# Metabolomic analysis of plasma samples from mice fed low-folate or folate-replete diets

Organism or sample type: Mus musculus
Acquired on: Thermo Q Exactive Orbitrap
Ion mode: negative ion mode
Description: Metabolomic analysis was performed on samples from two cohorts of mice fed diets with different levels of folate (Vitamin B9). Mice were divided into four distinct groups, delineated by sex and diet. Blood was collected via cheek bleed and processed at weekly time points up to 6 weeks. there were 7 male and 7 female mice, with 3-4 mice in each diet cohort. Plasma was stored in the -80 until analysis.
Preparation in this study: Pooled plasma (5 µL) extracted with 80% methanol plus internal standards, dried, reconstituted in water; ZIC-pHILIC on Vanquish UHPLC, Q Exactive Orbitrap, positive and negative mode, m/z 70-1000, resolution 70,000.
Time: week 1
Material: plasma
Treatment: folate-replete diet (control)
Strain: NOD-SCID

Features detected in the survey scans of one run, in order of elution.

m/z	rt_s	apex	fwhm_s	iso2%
198.955	257	1.6e5	131	-
111.009	257	4.7e4	22	-
116.036	257	4.0e4	78	-
325.108	257	3.8e4	24	-
180.879	258	8.4e4	14	-
112.041	260	2.5e5	26	-
200.003	261	1.1e5	15	-
75.009	261	7.8e4	136	-
453.200	262	5.1e4	28	-
207.088	262	4.5e4	31	-
76.970	263	4.9e5	32	-
131.072	263	1.5e5	34	-
158.083	263	8.1e4	30	-
89.013	263	5.3e4	21	-
214.018	264	4.6e5	15	-
87.012	264	6.5e4	18	-
94.069	264	5.5e4	9	-
197.959	264	4.2e4	130	-
342.168	264	4.0e4	60	-
197.155	266	1.3e5	43	-
220.937	266	4.8e4	63	-
280.904	266	4.7e4	86	-
258.921	267	1.8e5	119	-
134.048	267	5.8e4	36	-
387.142	268	1.1e5	28	-
223.076	268	8.8e4	43	-
215.104	269	3.0e5	32	-
336.899	270	8.1e4	92	-
273.081	270	7.4e4	28	-
151.007	271	6.0e4	19	-
91.065	271	3.8e4	8	-
195.034	273	7.9e4	22	-
94.069	273	5.7e4	11	-
338.137	273	5.0e4	37	-
257.925	274	5.0e4	108	-
122.025	274	4.7e4	44	-
221.094	274	4.0e4	37	-
293.117	275	1.5e5	33	-
86.025	276	5.9e4	31	-
371.145	277	9.0e4	13	-
185.013	277	7.8e4	17	-
348.043	279	2.8e5	24	-
219.107	279	2.3e5	28	-
202.073	279	1.4e5	20	-
385.166	279	4.3e4	20	-
256.156	280	1.6e5	13	-
400.056	281	9.9e4	25	-
322.078	281	7.5e4	28	-
164.058	281	5.2e4	19	-
150.018	281	4.6e4	19	-
73.030	282	1.7e5	27	-
99.009	282	8.1e4	22	-
219.088	282	5.3e4	28	-
392.070	282	4.6e4	26	-
89.025	283	4.5e5	204	-
115.071	283	3.9e5	15	-
298.914	283	6.0e4	86	-
219.172	283	3.9e4	31	-
117.020	284	1.5e5	39	-
221.031	284	7.8e4	21	-
276.932	284	7.2e4	112	-
227.129	286	7.7e4	65	-
309.113	286	6.6e4	30	-
129.020	287	9.6e4	24	-
110.036	287	6.0e4	25	-
188.057	287	4.7e4	28	-
160.062	288	1.3e5	26	-
125.900	289	1.5e5	69	-
143.035	289	1.2e5	26	-
297.219	289	5.5e4	38	-
180.080	290	2.8e5	18	-
114.020	290	9.9e4	22	-
354.046	290	8.0e4	13	-
76.970	292	4.6e5	25	-
418.148	292	7.6e4	12	-
174.057	292	5.4e4	19	-
465.101	292	4.4e4	11	-
147.067	293	1.9e5	27	-
424.150	293	1.5e5	9	-
235.073	293	4.2e4	14	-
88.041	294	6.0e4	59	-
462.174	294	5.2e4	12	-
334.143	294	4.9e4	29	-
164.003	294	4.7e4	18	-
336.131	294	4.4e4	32	-
184.062	294	4.1e4	172	-
208.099	294	4.0e4	150	-
180.016	294	4.0e4	15	-
816.581	294	3.8e4	11	-
357.252	295	5.4e4	32	-
461.161	295	5.0e4	123	-
164.065	297	1.2e5	9	-
211.135	297	3.9e4	25	-
338.038	299	2.2e5	21	-
164.079	299	8.4e4	18	-
296.101	299	4.0e4	20	-
130.051	300	1.7e5	44	-
425.014	300	8.7e4	16	-
174.091	300	5.6e4	11	-
159.030	300	3.8e4	25	-
